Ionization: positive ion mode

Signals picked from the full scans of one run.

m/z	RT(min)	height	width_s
1603.286	4.85	2.6e1	3
209.141	4.85	2.2e1	4
1571.264	4.86	6.2e1	3
1624.177	4.86	3.5e1	3
812.597	4.86	2.9e1	3
797.599	4.87	4.1e1	3
211.124	4.87	3.5e1	3
1294.237	4.87	3.1e1	3
798.613	4.87	1.7e1	4
870.044	4.87	1.7e1	5
1595.167	4.88	6.0e1	4
624.227	4.88	3.4e1	9
829.063	4.88	1.6e1	3
866.043	4.88	1.2e1	4
648.018	4.89	2.9e1	4
657.151	4.90	4.5e1	4
578.017	4.90	2.0e1	3
596.233	4.93	4.5e1	4
158.002	4.93	4.4e1	5
130.010	4.93	1.4e1	3
596.124	4.94	3.4e1	13
433.048	4.94	2.8e1	4
186.951	4.94	2.3e1	2
578.121	4.95	3.4e1	4
607.123	4.95	2.2e1	7
102.015	4.96	1.4e1	9
579.124	4.96	7.0e1	2
495.093	4.96	3.7e1	3
373.114	4.96	1.3e1	3
787.143	4.97	1.8e1	5
373.102	4.97	1.5e1	4
700.123	4.99	3.6e1	3
141.963	5.00	3.1e1	4
111.022	5.01	3.8e1	10
803.136	5.01	1.6e1	3
594.224	5.01	5.8e1	10
594.217	5.03	6.0e1	4
189.085	5.03	4.0e1	4
186.952	5.03	2.6e1	3
130.010	5.03	1.4e1	6
493.104	5.04	4.9e1	3
111.983	5.05	1.9e1	4
112.022	5.05	1.4e1	4
610.143	5.06	7.0e1	6
589.145	5.06	5.2e1	4
102.020	5.07	1.9e1	3
158.003	5.09	3.5e1	17
510.094	5.09	3.4e1	3
115.968	5.10	1.2e1	6
425.170	5.11	1.4e1	3
141.961	5.12	3.9e1	11
838.661	5.12	2.1e1	3
839.008	5.13	1.3e1	3
787.142	5.14	7.4e1	4
552.219	5.14	5.7e1	5
112.017	5.14	1.6e1	22
111.021	5.15	3.8e1	8
112.961	5.16	1.3e1	5
186.954	5.17	3.5e1	9
655.135	5.17	3.5e1	7
130.008	5.17	1.5e1	6
799.103	5.18	4.5e1	3
128.953	5.18	4.3e1	23
336.167	5.18	2.7e1	3
130.015	5.18	1.9e1	5
112.017	5.18	1.6e1	22
110.020	5.18	1.5e1	8
378.210	5.18	1.4e1	4
477.252	5.19	2.8e1	4
102.018	5.19	1.9e1	8
503.158	5.20	5.7e1	3
357.112	5.21	4.6e1	3
111.985	5.22	1.9e1	4
171.985	5.22	1.3e1	3
143.039	5.22	1.1e1	4
371.186	5.23	3.7e1	3
761.195	5.23	3.1e1	3
123.050	5.23	1.8e1	4
353.066	5.23	5.2e1	3
331.060	5.23	4.8e1	3
401.130	5.23	4.7e1	4
743.177	5.23	3.2e1	2
550.195	5.24	2.3e1	5
112.963	5.26	1.2e1	3
1009.123	5.29	5.1e1	4
1530.145	5.29	7.3e1	4
525.091	5.29	6.1e1	5
1007.159	5.29	5.4e1	4
1041.092	5.29	4.6e1	4
332.064	5.29	2.8e1	4
757.128	5.30	6.5e1	4
758.147	5.30	2.8e1	4
593.018	5.30	2.2e1	4
526.081	5.31	1.7e1	4
759.129	5.31	1.2e1	3
507.073	5.34	6.0e1	3
102.020	5.34	1.5e1	6
111.985	5.34	1.4e1	4
128.951	5.34	3.5e1	13
141.961	5.34	3.3e1	10
393.164	5.35	6.3e1	3
416.236	5.35	5.8e1	3
137.097	5.35	3.9e1	2
149.131	5.35	3.4e1	3
195.135	5.36	6.1e1	3
417.233	5.36	1.6e1	4
128.955	5.37	4.2e1	6
141.957	5.38	2.6e1	6
223.124	5.38	2.4e1	3
771.138	5.38	2.2e1	6
112.018	5.38	1.9e1	4
835.197	5.40	5.7e1	4
111.988	5.40	1.7e1	14
169.976	5.40	1.6e1	7
479.092	5.41	2.2e1	4
115.972	5.41	1.7e1	6
128.953	5.42	4.8e1	27
110.020	5.42	1.6e1	6
115.964	5.42	1.2e1	5
186.951	5.44	3.2e1	11
102.018	5.45	2.3e1	11
492.085	5.46	2.4e1	8
115.967	5.50	1.4e1	4
588.028	5.51	1.7e1	2
771.151	5.52	4.7e1	4
332.059	5.52	2.5e1	3
1181.236	5.52	1.8e1	3
517.129	5.53	3.3e1	3
672.134	5.53	2.7e1	3
177.053	5.53	2.1e1	3
737.160	5.53	2.0e1	3
791.066	5.54	2.7e1	4
177.047	5.54	2.0e1	6
761.150	5.55	5.5e1	3
130.969	5.56	5.6e1	13
557.127	5.56	4.9e1	2
715.133	5.56	5.5e1	3
835.180	5.56	4.5e1	5
186.954	5.56	3.8e1	9
836.198	5.56	3.0e1	3
145.932	5.56	1.2e1	9
154.990	5.57	1.3e1	3
613.257	5.58	2.3e1	3
772.168	5.59	1.3e1	4
824.253	5.59	1.2e1	3
130.011	5.62	1.8e1	8
743.195	5.62	1.5e1	3
158.002	5.63	3.9e1	7
405.129	5.63	1.3e1	3
720.169	5.64	6.3e1	4
112.966	5.64	1.6e1	7
100.514	5.64	1.3e1	8
111.987	5.65	2.0e1	4
771.176	5.67	6.4e1	3
769.129	5.67	1.8e1	2
568.133	5.69	4.3e1	4
159.959	5.70	1.3e1	3
493.093	5.71	4.8e1	8
741.141	5.71	3.0e1	3
768.242	5.72	2.3e1	4
112.020	5.72	2.1e1	8
580.105	5.73	2.1e1	4
102.017	5.73	1.9e1	10
641.126	5.73	1.4e1	3
772.143	5.74	4.3e1	4
158.005	5.74	3.7e1	6
130.010	5.74	1.8e1	4
413.008	5.78	7.4e1	5
429.974	5.78	2.3e1	4
115.967	5.79	1.7e1	6
659.099	5.80	2.0e1	5
112.017	5.80	1.7e1	5
130.013	5.80	1.4e1	7
111.987	5.81	2.0e1	21
1123.506	5.81	1.4e1	4
407.144	5.82	3.5e1	4
171.991	5.82	1.2e1	6
719.158	5.83	3.2e1	4
760.149	5.83	2.0e1	3
159.963	5.85	1.2e1	6
113.968	5.87	7.2e1	93
112.022	5.87	1.6e1	4
776.143	5.89	2.2e1	2
110.019	5.89	2.0e1	13
477.190	5.89	2.9e1	4
171.142	5.89	2.0e1	5
831.168	5.90	6.4e1	5
472.237	5.90	2.5e1	3
925.192	5.91	1.5e1	5
1285.538	5.94	5.8e1	4
358.123	5.94	4.9e1	4
930.468	5.94	2.2e1	5
1481.804	5.94	2.0e1	5
128.953	5.95	5.1e1	15
687.136	5.97	3.8e1	4
100.514	5.97	1.2e1	13
186.951	6.00	2.9e1	3
1048.354	6.01	1.7e1	3
233.077	6.03	1.5e1	4
112.019	6.05	2.4e1	11
775.145	6.05	7.3e1	5
776.127	6.06	2.8e1	3
102.016	6.06	1.7e1	7
130.009	6.07	1.8e1	10
497.108	6.07	1.4e1	4
761.146	6.09	3.6e1	5
112.962	6.11	1.4e1	9
671.142	6.11	4.6e1	3
139.993	6.11	1.2e1	5
158.001	6.12	3.8e1	3
393.062	6.12	2.3e1	4
112.017	6.14	2.7e1	5
159.967	6.15	1.3e1	9
128.952	6.23	5.3e1	9
659.141	6.23	4.1e1	4
227.016	6.24	2.1e1	2
115.078	6.24	1.8e1	4
100.511	6.24	1.3e1	10
177.053	6.25	1.2e1	4
316.138	6.26	3.6e1	4
316.147	6.27	4.2e1	3
141.962	6.27	3.7e1	10
186.954	6.28	3.6e1	11
509.102	6.28	3.2e1	4
112.956	6.28	1.2e1	3
179.140	6.30	5.0e1	3
613.117	6.31	4.6e1	4
399.173	6.32	6.3e1	4
895.180	6.32	1.8e1	4
422.245	6.32	1.7e1	3
481.282	6.33	6.7e1	2
301.236	6.33	4.5e1	2
683.289	6.33	1.6e1	4
171.992	6.34	1.6e1	6
479.097	6.38	1.3e1	4
575.146	6.38	2.3e1	2
110.023	6.38	2.3e1	20
810.207	6.39	7.0e1	5
1580.310	6.39	6.5e1	3
806.131	6.39	3.4e1	4
418.055	6.39	2.6e1	4
547.256	6.40	7.5e1	5
556.113	6.40	6.7e1	3
778.158	6.40	6.1e1	4
281.215	6.40	4.7e1	2
817.133	6.40	4.6e1	4
779.174	6.40	3.9e1	5
833.068	6.40	2.9e1	3
765.155	6.40	2.6e1	5
112.019	6.40	2.4e1	23
605.247	6.40	2.0e1	4
255.201	6.41	4.1e1	5
832.083	6.41	3.8e1	4
177.050	6.41	3.4e1	6
177.053	6.42	3.8e1	5
111.983	6.43	2.4e1	5
195.133	6.44	2.4e1	4
315.219	6.45	1.4e1	3
729.135	6.46	4.5e1	5
100.514	6.46	1.5e1	12
114.968	6.46	1.2e1	5
730.162	6.47	1.9e1	4
111.987	6.47	1.6e1	4
895.176	6.48	1.5e1	4
405.094	6.49	2.5e1	4
130.009	6.51	2.1e1	4
182.972	6.51	1.9e1	6
158.006	6.52	3.9e1	8
102.017	6.52	1.9e1	10
171.993	6.52	1.2e1	3
128.953	6.53	5.4e1	14
186.953	6.53	3.8e1	14
130.014	6.54	2.2e1	5
100.511	6.54	1.3e1	4
775.139	6.55	1.2e1	5
145.930	6.56	1.7e1	2
102.015	6.56	1.4e1	8
159.966	6.59	1.4e1	9
139.992	6.59	1.2e1	7
115.967	6.60	2.0e1	15
549.264	6.61	7.0e1	4
513.256	6.61	1.7e1	3
567.271	6.62	3.7e1	5
769.271	6.62	1.5e1	4
114.977	6.62	1.4e1	7
764.332	6.63	2.7e1	5
186.957	6.64	5.4e1	7
301.240	6.64	3.0e1	3
169.976	6.64	1.2e1	6
110.020	6.67	1.9e1	12
139.988	6.69	1.6e1	6
130.006	6.69	1.5e1	3
113.966	6.70	5.5e1	5
112.017	6.71	2.6e1	12
112.021	6.71	2.4e1	8
100.511	6.71	1.6e1	9
130.013	6.73	1.8e1	8
139.985	6.74	1.5e1	6
130.969	6.75	6.7e1	80
159.960	6.76	1.3e1	5
145.930	6.76	1.4e1	3
285.156	6.79	3.5e1	5
112.017	6.79	3.3e1	2
182.973	6.79	1.3e1	4
102.021	6.80	2.0e1	7
169.975	6.81	2.0e1	6
100.516	6.83	1.6e1	5
154.989	6.83	1.6e1	5
186.954	6.84	4.1e1	11
141.962	6.85	4.6e1	36
100.510	6.87	1.4e1	11
1461.351	6.87	2.6e1	4
102.018	6.87	1.7e1	5
114.973	6.87	1.5e1	4
115.971	6.89	1.6e1	4
143.962	6.92	1.2e1	3
169.971	6.93	1.5e1	6
112.960	6.93	1.2e1	10
130.970	6.94	6.0e1	10
110.022	6.95	2.2e1	18
128.955	6.98	5.3e1	11
600.262	6.98	3.6e1	3
171.991	6.98	1.4e1	8
115.970	7.00	2.5e1	5
491.106	7.00	1.3e1	5
809.162	7.01	1.3e1	3
557.115	7.02	3.7e1	4
616.239	7.02	1.4e1	3
100.515	7.03	1.4e1	6
241.876	7.04	1.3e1	5
141.959	7.05	3.5e1	11
330.058	7.06	3.1e1	6
429.978	7.06	2.3e1	3
143.044	7.08	1.1e1	3
128.952	7.09	4.5e1	14
158.003	7.10	3.7e1	34
549.095	7.10	2.2e1	4
102.021	7.10	1.5e1	5
186.953	7.11	3.3e1	7
169.978	7.13	1.2e1	6
374.267	7.14	6.7e1	7
133.102	7.14	2.9e1	6
487.310	7.14	2.3e1	5
382.127	7.14	1.6e1	4
213.144	7.15	5.7e1	6
307.072	7.15	5.1e1	5
196.139	7.15	4.2e1	4
135.119	7.15	3.1e1	4
692.307	7.15	2.9e1	4
301.061	7.15	2.8e1	3
695.332	7.15	2.1e1	4
171.100	7.15	1.9e1	5
374.274	7.15	6.2e1	4
603.381	7.15	3.9e1	4
709.318	7.15	2.4e1	4
121.102	7.15	1.3e1	6
167.133	7.15	1.2e1	6
763.224	7.15	1.1e1	4
235.164	7.16	5.1e1	6
682.359	7.16	5.1e1	4
360.251	7.16	4.3e1	5
346.240	7.16	3.7e1	4
150.134	7.16	1.5e1	5
362.112	7.16	1.3e1	2
163.035	7.17	1.6e1	5
177.125	7.18	6.2e1	5
732.288	7.18	1.8e1	3
497.110	7.19	5.0e1	2
281.089	7.19	2.3e1	4
498.105	7.19	1.5e1	4
557.121	7.20	4.4e1	5
315.216	7.20	2.3e1	2
112.019	7.21	3.7e1	31
297.213	7.21	3.1e1	4
676.180	7.22	1.4e1	3
143.038	7.22	1.1e1	6
110.020	7.23	2.0e1	12
100.512	7.23	1.5e1	23
111.988	7.25	2.1e1	4
113.967	7.26	6.7e1	45
130.014	7.26	2.2e1	6
115.969	7.27	1.5e1	9
141.963	7.29	4.1e1	3
114.972	7.31	1.5e1	7
111.523	7.31	1.3e1	10
128.955	7.31	4.7e1	10
135.080	7.31	1.3e1	3
154.994	7.33	1.2e1	2
186.956	7.34	4.1e1	14
102.019	7.34	1.9e1	4
156.971	7.35	1.5e1	5
139.986	7.37	1.3e1	8
226.174	7.38	2.8e1	4
102.017	7.39	1.7e1	10
128.957	7.40	5.4e1	6
401.153	7.41	2.3e1	4
236.926	7.41	1.6e1	4
141.960	7.43	3.7e1	20
110.021	7.44	2.2e1	11
130.008	7.45	1.8e1	3
